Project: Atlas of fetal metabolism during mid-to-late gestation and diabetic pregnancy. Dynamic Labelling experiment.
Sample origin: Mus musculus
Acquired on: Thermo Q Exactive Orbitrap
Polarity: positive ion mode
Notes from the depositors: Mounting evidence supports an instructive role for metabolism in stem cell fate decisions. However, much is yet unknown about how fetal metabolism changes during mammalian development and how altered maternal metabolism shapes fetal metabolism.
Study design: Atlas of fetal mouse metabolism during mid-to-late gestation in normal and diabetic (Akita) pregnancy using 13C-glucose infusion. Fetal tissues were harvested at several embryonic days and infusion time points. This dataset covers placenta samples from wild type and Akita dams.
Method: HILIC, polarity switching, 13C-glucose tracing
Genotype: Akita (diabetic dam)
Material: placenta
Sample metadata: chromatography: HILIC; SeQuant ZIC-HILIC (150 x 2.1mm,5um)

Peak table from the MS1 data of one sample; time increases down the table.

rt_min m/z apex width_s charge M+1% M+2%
9.49 342.138 1.3e4 24 - - -
9.49 621.066 1.1e4 24 - - -
9.49 809.165 1.1e4 24 - - -
9.49 994.105 1.1e4 14 - - -
9.49 226.904 1.1e4 55 - - -
9.49 242.907 1.0e4 65 - - -
9.49 705.182 9.2e3 17 - - -
9.49 244.932 7.9e3 31 - - -
9.49 666.242 7.4e3 17 - - -
9.49 76.578 7.4e3 14 - - -
9.49 266.914 6.5e3 34 - - -
9.49 163.060 6.4e3 21 - - -
9.49 795.171 5.8e3 14 - - -
9.49 504.190 5.0e3 17 - - -
9.49 138.091 4.9e3 42 - - -
9.49 114.128 4.7e3 45 - - -
9.49 382.876 4.3e3 14 - - -
9.55 193.094 9.5e4 24 1 8 -
9.55 709.932 9.3e4 21 - - -
9.55 744.080 7.6e4 14 1 27 -
9.55 709.788 6.9e4 17 - - -
9.55 710.075 6.6e4 24 - - -
9.55 710.218 6.1e4 21 - - -
9.55 710.361 4.8e4 14 - - -
9.55 828.086 4.7e4 21 3 76 -
9.55 621.441 3.8e4 24 - - -
9.55 304.160 3.6e4 17 - - -
9.55 827.919 2.8e4 21 3 153 -
9.55 144.927 2.8e4 48 - - -
9.55 621.191 2.8e4 17 2 75 -
9.55 621.567 2.7e4 17 - - -
9.55 993.504 2.7e4 21 - - -
9.55 993.704 2.5e4 17 - - -
9.55 900.295 2.0e4 17 - - -
9.55 445.163 2.0e4 28 - - -
9.55 993.904 1.8e4 21 - - -
9.55 993.303 1.6e4 21 - - -
9.55 893.289 1.1e4 24 - - -
9.55 274.909 1.0e4 24 - - -
9.55 993.102 9.4e3 14 - - -
9.55 646.767 7.2e3 14 - - -
9.55 166.975 6.0e3 14 - - -
9.55 117.070 5.8e3 75 - - -
9.60 168.946 1.2e4 52 - - -
9.60 565.922 8.2e3 24 - - -
9.60 304.898 6.9e3 38 - - -
9.60 565.796 6.9e3 17 - - -
9.60 344.108 5.8e3 14 - - -
9.60 124.059 5.1e3 65 - - -
9.60 195.138 4.2e3 21 - - -
9.66 230.963 2.6e4 20 - - -
9.66 252.945 1.6e4 14 - - -
9.66 404.024 1.6e4 17 - - -
9.72 187.000 6.8e4 20 - - -
9.72 260.196 6.5e4 17 - - -
9.72 221.149 5.8e4 17 - - -
9.72 140.994 4.3e4 17 - - -
9.72 208.982 4.1e4 17 - - -
9.72 327.078 3.1e4 14 - - -
9.72 161.128 1.2e4 24 - - -
9.72 284.878 6.7e3 23 - - -
9.72 215.163 4.7e3 249 - - -
9.78 126.091 2.8e4 54 - - -
9.78 212.108 2.6e4 30 - - -
9.78 892.288 2.5e4 31 - - -
9.78 799.052 1.6e4 13 - - -
9.78 790.645 1.5e4 30 - - -
9.78 423.182 1.3e4 17 - - -
9.78 147.080 1.3e4 98 - - -
9.78 790.723 1.0e4 51 - - -
9.78 212.127 9.7e3 20 - - -
9.78 212.061 9.5e3 17 - - -
9.78 646.481 7.6e3 20 - - -
9.78 131.106 6.7e3 99 - - -
9.78 180.101 6.6e3 37 - - -
9.78 226.107 6.4e3 125 - - -
9.78 185.153 6.1e3 125 - - -
9.78 186.185 5.7e3 48 - - -
9.78 155.081 5.0e3 27 - - -
9.83 711.124 1.0e5 13 1 27 -
9.83 755.088 9.9e4 13 1 26 14
9.83 733.106 9.3e4 13 1 26 -
9.83 484.115 9.3e4 13 - - -
9.83 657.121 9.0e4 17 1 25 -
9.83 130.050 8.0e4 20 - - -
9.83 276.195 7.9e4 836 1 21 -
9.83 315.079 7.6e4 20 - - -
9.83 277.102 7.5e4 17 - - -
9.83 159.112 7.3e4 23 - - -
9.83 262.050 5.8e4 20 - - -
9.83 444.030 5.7e4 17 - - -
9.83 213.094 4.9e4 20 - - -
9.83 190.049 4.6e4 893 - - -
9.83 70.570 4.0e4 13 - - -
9.83 194.117 3.9e4 128 - - -
9.83 651.113 3.8e4 13 - - -
9.83 679.102 3.8e4 17 1 18 -
9.83 275.566 3.8e4 13 - - -
9.83 142.086 3.7e4 27 - - -
9.83 313.063 3.7e4 17 - - -
9.83 190.107 3.2e4 166 - - -
9.83 777.070 3.1e4 13 1 28 -
9.83 590.088 3.0e4 17 - - -
9.83 853.055 3.0e4 13 - - -
9.83 484.275 2.8e4 17 - - -
9.83 338.340 2.6e4 302 - - -
9.83 824.243 2.4e4 13 - - -
9.83 168.068 2.4e4 24 - - -
9.83 875.037 2.2e4 13 - - -
9.83 91.055 2.2e4 381 - - -
9.83 154.086 2.1e4 20 - - -
9.83 258.109 2.0e4 20 - - -
9.83 856.450 1.6e4 17 - - -
9.83 290.268 1.3e4 40 - - -
9.83 384.220 1.2e4 17 - - -
9.83 112.076 1.2e4 37 - - -
9.83 701.084 1.2e4 20 - - -
9.83 172.096 1.1e4 141 - - -
9.83 234.072 1.1e4 34 - - -
9.83 73.065 1.0e4 369 - - -
9.83 196.080 1.0e4 51 - - -
9.83 870.305 9.3e3 40 - - -
9.83 111.044 9.2e3 230 - - -
9.83 228.231 8.6e3 48 - - -
9.83 153.102 8.3e3 27 - - -
9.83 143.081 7.8e3 196 - - -
9.83 536.163 7.7e3 61 - - -
9.83 213.184 7.1e3 27 - - -
9.83 897.018 6.2e3 13 - - -
9.83 132.102 6.1e3 95 - - -
9.83 206.089 5.9e3 106 - - -
9.83 258.278 5.7e3 136 - - -
9.83 137.025 5.6e3 259 - - -
9.83 166.086 5.5e3 89 - - -
9.83 906.575 5.4e3 78 - - -
9.83 240.170 5.2e3 33 - - -
9.83 225.123 5.2e3 58 - - -
9.83 133.101 5.2e3 284 - - -
9.83 124.112 4.9e3 232 - - -
9.88 556.136 7.5e4 13 - - -
9.88 259.092 6.2e4 17 - - -
9.88 278.572 4.8e4 13 - - -
9.88 829.279 3.5e4 20 1 36 31
9.88 134.045 2.2e4 17 - - -
9.88 183.965 1.6e4 17 - - -
9.88 212.112 1.5e4 17 - - -
9.88 158.081 1.3e4 135 - - -
9.88 84.045 1.3e4 16 - - -
9.88 209.095 1.2e4 13 - - -
9.88 226.180 1.1e4 64 - - -
9.88 856.616 9.4e3 57 - - -
9.88 228.123 9.1e3 27 - - -
9.88 179.048 8.1e3 13 - - -
9.88 213.159 8.0e3 85 - - -
9.88 283.174 7.7e3 113 - - -
9.88 161.096 7.1e3 344 - - -
9.88 198.112 7.0e3 320 - - -
9.88 211.169 7.0e3 136 - - -
9.88 197.153 6.9e3 119 - - -
9.88 185.117 6.8e3 111 - - -
9.88 280.096 5.4e3 81 - - -
9.88 906.666 5.4e3 51 - - -
9.88 176.091 5.4e3 20 - - -
9.88 115.050 5.3e3 310 - - -
9.88 137.065 4.9e3 54 - - -
9.88 198.123 4.7e3 91 - - -
9.88 183.138 4.1e3 232 - - -
9.94 262.887 7.1e4 17 - - -
9.94 263.086 5.2e4 13 - - -
9.94 846.306 4.5e4 23 1 33 -
9.94 284.869 4.0e4 20 - - -
9.94 400.144 3.6e4 16 - - -
9.94 245.076 3.2e4 13 - - -
9.94 204.912 2.9e4 17 - - -
9.94 562.196 2.1e4 16 - - -
9.94 180.894 1.4e4 23 - - -
9.94 306.851 1.3e4 17 - - -
9.94 354.025 1.3e4 20 - - -
9.94 404.818 1.3e4 17 - - -
9.94 811.268 5.7e3 20 - - -
9.94 790.491 5.2e3 44 - - -
10.00 355.018 5.2e4 17 - - -
10.00 851.261 3.9e4 23 1 37 -
10.00 377.000 1.2e4 13 - - -
10.00 386.230 5.9e3 13 - - -
10.05 130.086 2.8e4 37 - - -
10.05 112.108 1.5e4 20 - - -
10.05 249.071 1.0e4 13 - - -
10.05 185.990 8.8e3 68 - - -
10.05 124.937 6.4e3 48 - - -
10.11 142.948 3.2e4 156 - - -
10.11 146.165 2.5e4 778 - - -
10.11 227.115 1.6e4 20 - - -
10.11 207.972 7.6e3 34 - - -
10.11 130.122 7.3e3 44 - - -
10.11 246.921 4.4e3 212 - - -
10.11 354.034 3.9e3 38 - - -
10.11 380.873 3.7e3 28 - - -
10.11 165.091 3.1e3 99 - - -
10.16 164.930 4.8e4 163 - - -
10.16 186.911 2.3e4 156 - - -
10.16 226.904 1.4e4 34 - - -
10.16 775.208 1.0e4 21 - - -
10.16 465.979 6.8e3 13 - - -
10.16 266.896 6.8e3 28 - - -
10.16 180.904 6.5e3 41 - - -
10.16 346.880 4.6e3 31 - - -
10.16 264.888 4.1e3 31 - - -
10.16 129.957 3.6e3 170 - - -
10.16 906.481 3.2e3 28 - - -
10.16 85.076 3.2e3 38 - - -
10.22 338.029 2.1e4 17 - - -
10.22 220.925 1.6e4 176 - - -
10.22 242.906 1.0e4 38 - - -
10.22 259.021 8.3e3 17 - - -
10.22 206.055 3.8e3 38 - - -
10.22 124.087 2.9e3 72 - - -
10.27 193.094 7.4e4 71 1 8 -
10.27 112.108 1.8e4 58 - - -
10.27 627.198 1.4e4 14 - - -
10.27 234.064 5.7e3 27 - - -
10.27 236.081 5.1e3 48 - - -
10.27 114.128 4.2e3 119 - - -
10.27 139.086 3.9e3 216 - - -
10.27 212.164 3.7e3 17 - - -
10.27 126.066 3.1e3 92 - - -
10.27 204.922 2.7e3 24 - - -
10.34 628.064 5.8e4 17 1 21 -
10.34 650.046 3.6e4 17 - - -
10.34 309.164 2.9e4 55 1 13 -
10.34 102.128 2.6e4 31 - - -
10.34 466.012 2.2e4 14 - - -
10.34 212.104 1.8e4 41 - - -
10.34 672.028 1.7e4 17 - - -
10.34 209.068 1.6e4 65 - - -
10.34 152.056 1.4e4 17 - - -
10.34 694.009 8.2e3 14 - - -
10.34 487.994 8.0e3 14 - - -
10.34 234.089 4.7e3 55 - - -
10.34 277.094 4.7e3 51 - - -
10.34 160.967 4.3e3 41 - - -
10.34 906.390 4.3e3 28 - - -
10.34 112.119 4.1e3 86 - - -
10.34 169.133 3.9e3 209 - - -
10.34 253.179 3.2e3 68 - - -
10.34 255.231 2.8e3 31 - - -
10.34 197.117 2.8e3 31 - - -
10.40 506.956 5.8e4 14 - - -
10.40 502.000 4.2e4 14 - - -
10.40 188.115 3.9e4 14 - - -
10.40 528.938 3.7e4 18 - - -
10.40 375.222 3.1e4 14 - - -
10.40 550.919 2.2e4 14 - - -
10.40 572.901 1.2e4 14 - - -
10.40 292.981 9.6e3 14 - - -
10.40 133.086 3.1e3 79 - - -
10.45 218.149 5.5e3 31 - - -
10.45 97.029 5.4e3 17 - - -
10.45 212.078 4.7e3 58 - - -
10.45 262.143 3.1e3 41 - - -
10.45 123.964 3.0e3 113 - - -
10.51 191.113 4.6e3 17 - - -
10.57 306.074 1.2e4 14 - - -
10.57 328.056 8.6e3 14 - - -
10.57 831.109 3.9e3 41 - - -
10.57 790.488 2.9e3 20 - - -
10.57 171.120 2.7e3 21 - - -
10.57 131.081 2.6e3 27 - - -
10.63 205.129 8.6e4 17 - - -
10.63 258.979 5.0e4 14 - - -
10.63 483.990 3.9e4 14 - - -
10.63 280.961 2.4e4 14 - - -
10.63 212.105 2.0e4 34 - - -
10.63 154.969 1.6e4 14 - - -
10.63 147.112 1.4e4 24 - - -
10.63 252.971 8.8e3 14 - - -
10.63 505.972 8.8e3 14 - - -
10.63 243.025 8.3e3 17 - - -
10.63 320.953 7.5e3 14 - - -
10.63 340.970 5.0e3 14 - - -
10.63 173.103 4.2e3 17 - - -
10.63 262.123 4.1e3 34 - - -
10.63 172.169 3.0e3 61 - - -
10.63 271.226 2.9e3 48 - - -
10.63 249.184 2.5e3 51 - - -
10.68 205.154 3.1e4 20 - - -
10.68 129.102 6.7e3 27 - - -
10.68 225.015 6.6e3 17 - - -
10.68 212.164 3.7e3 132 - - -
10.68 113.118 3.6e3 169 - - -
10.74 121.065 3.6e3 51 - - -
10.74 189.123 3.6e3 17 - - -
10.79 126.102 1.0e5 23 1 5 -
10.79 362.984 7.9e4 16 - - -
10.79 109.076 5.9e4 23 1 7 -
10.79 384.965 5.1e4 16 - - -
10.79 341.002 5.1e4 20 - - -
10.79 406.947 3.6e4 16 - - -
10.79 328.074 2.0e4 13 - - -
10.79 440.961 1.2e4 16 - - -
10.79 127.039 1.1e4 20 - - -
10.79 428.929 8.8e3 16 - - -
10.79 366.955 7.3e3 17 - - -
10.79 444.932 4.9e3 13 - - -
10.79 596.054 3.3e3 27 - - -
10.85 266.965 1.5e4 23 - - -
10.85 186.160 9.5e3 34 - - -
10.85 484.925 7.1e3 13 - - -
10.85 288.947 4.5e3 23 - - -
10.85 371.022 2.9e3 61 - - -
10.90 310.929 4.9e3 20 - - -
10.90 617.104 4.9e3 13 - - -
10.90 115.123 4.9e3 123 - - -
10.90 225.184 3.1e3 68 - - -
10.96 112.108 1.5e4 106 - - -
10.96 113.109 8.0e3 27 - - -
10.96 108.045 3.7e3 141 - - -
11.02 353.002 7.7e3 13 - - -
11.07 212.105 1.7e4 38 - - -
11.07 161.128 1.2e4 48 - - -
11.07 204.147 9.6e3 20 - - -
11.07 158.128 7.3e3 24 - - -
11.07 252.143 2.6e3 41 - - -
11.07 212.127 2.5e3 17 - - -
11.13 332.867 3.2e3 112 - - -
11.19 292.875 3.8e3 31 - - -
11.19 140.118 3.2e3 17 - - -
11.19 265.917 2.9e3 24 - - -
11.19 128.082 2.8e3 41 - - -
11.19 143.070 2.4e3 21 - - -
11.24 301.151 2.2e4 17 - - -
11.24 140.037 7.8e3 28 - - -
11.24 250.037 7.7e3 21 - - -
11.24 218.149 5.9e3 24 - - -
11.24 444.268 4.7e3 24 - - -
11.24 301.168 4.6e3 17 - - -
11.24 338.869 2.4e3 28 - - -
11.30 279.685 1.4e4 24 2 32 -
11.30 122.027 8.8e3 28 - - -
11.30 163.108 4.5e3 21 - - -
11.30 131.081 3.2e3 112 - - -
11.36 523.996 9.8e4 18 1 11 -
11.36 545.978 2.4e4 18 - - -
11.36 405.008 2.1e4 17 - - -
11.36 116.107 1.6e4 31 - - -
11.36 567.959 1.5e4 18 - - -
11.36 499.078 1.1e4 14 - - -
11.36 603.021 1.1e4 14 - - -
11.36 213.120 1.0e4 21 - - -
11.36 589.941 8.4e3 14 - - -
11.36 155.080 5.0e3 82 - - -
11.36 174.112 3.0e3 65 - - -
11.36 149.132 2.8e3 86 - - -
11.42 204.122 5.5e4 14 - - -
11.42 115.087 4.4e4 24 - - -
11.42 258.109 3.3e4 14 - - -
11.42 126.022 3.3e4 14 - - -
11.42 130.050 3.2e4 14 - - -
11.42 147.076 2.4e4 14 - - -
11.42 184.888 7.6e3 41 - - -
11.42 202.068 7.2e3 74 - - -
11.42 118.082 5.9e3 21 - - -
11.42 779.605 4.9e3 44 - - -
11.42 70.066 4.6e3 31 - - -
11.42 224.881 4.5e3 34 - - -
11.42 537.659 3.9e3 14 - - -
11.42 187.096 2.7e3 34 - - -
11.48 341.002 2.6e4 17 - - -
11.48 239.113 1.1e4 21 - - -
11.48 145.133 6.4e3 24 - - -
11.48 123.092 3.1e3 146 - - -
11.48 177.127 2.9e3 68 - - -
11.48 169.097 2.9e3 45 - - -
11.54 779.514 4.4e3 38 - - -
11.54 346.880 3.3e3 118 - - -
11.54 383.875 3.3e3 88 - - -
11.54 172.169 3.0e3 77 - - -
11.54 354.209 2.4e3 30 - - -
11.59 131.118 1.0e5 14 - - -
11.59 112.109 1.1e4 48 - - -
11.65 144.927 5.5e4 432 - - -
11.65 244.932 1.6e4 455 - - -
11.65 350.227 7.0e3 20 - - -
11.65 121.028 3.2e3 113 - - -
11.65 354.034 2.6e3 58 - - -
11.65 306.906 2.6e3 48 - - -
11.71 274.909 3.0e4 125 - - -
11.71 340.881 1.4e4 119 - - -
11.71 714.724 8.9e3 44 - - -
11.71 404.857 8.1e3 135 - - -
11.71 779.699 6.3e3 34 - - -
11.71 779.422 4.4e3 34 - - -
11.71 395.918 3.2e3 23 - - -
11.71 151.075 3.0e3 88 - - -
11.76 130.086 6.3e4 20 1 7 -
11.76 234.917 4.3e4 135 - - -
11.76 175.144 2.0e4 20 - - -
11.76 144.138 1.3e4 30 - - -
11.76 714.557 1.1e4 27 3 77 -
11.76 190.156 1.0e4 17 - - -
